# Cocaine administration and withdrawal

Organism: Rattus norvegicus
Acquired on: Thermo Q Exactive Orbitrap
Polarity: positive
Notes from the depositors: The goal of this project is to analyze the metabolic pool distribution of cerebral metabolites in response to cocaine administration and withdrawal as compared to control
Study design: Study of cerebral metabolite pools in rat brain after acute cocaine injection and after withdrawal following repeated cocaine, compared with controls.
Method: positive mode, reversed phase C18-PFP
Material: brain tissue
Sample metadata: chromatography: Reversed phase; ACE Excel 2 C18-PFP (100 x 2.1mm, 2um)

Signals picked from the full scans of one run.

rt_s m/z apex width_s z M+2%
277 508.1 3.5e4 3 - -
277 502.8 3.4e4 2 - -
277 496.1 3.3e4 3 - -
277 514.9 1.3e5 2 1 -
277 639.3 9.1e4 3 - -
277 626.2 4.6e4 2 - -
277 268.5 4.5e4 3 - -
277 511.4 4.5e4 3 - -
277 634.8 4.1e4 2 - -
278 254.2 1.3e5 2 - -
278 641.3 5.6e4 2 - -
278 517.1 4.8e4 3 - -
278 339.3 3.7e4 3 - -
278 389.3 3.5e4 3 - -
278 523.8 1.2e5 2 - -
278 650.3 8.9e4 2 1 -
278 524.8 7.4e4 3 1 30
278 520.4 6.2e4 3 1 -
278 191.1 6.1e4 3 - -
278 317.2 6.1e4 2 - -
278 518.4 4.9e4 3 1 -
278 269.0 4.5e4 2 - -
278 213.1 4.5e4 7 - -
278 241.0 4.3e4 4 - -
278 316.3 4.1e4 3 - -
279 208.0 1.5e5 3 - -
279 532.6 1.4e5 1 - -
279 177.1 1.2e5 3 - -
279 661.1 9.1e4 2 1 -
279 533.5 8.4e4 3 1 -
279 529.1 4.9e4 2 - -
279 656.9 4.8e4 2 - -
279 384.4 3.8e4 2 - -
279 518.8 3.7e4 4 - -
279 522.2 3.5e4 3 - -
279 672.2 9.5e4 2 1 -
279 537.9 5.1e4 3 - -
279 534.3 4.8e4 3 - -
279 667.9 3.8e4 3 1 -
279 663.5 3.5e4 2 1 -
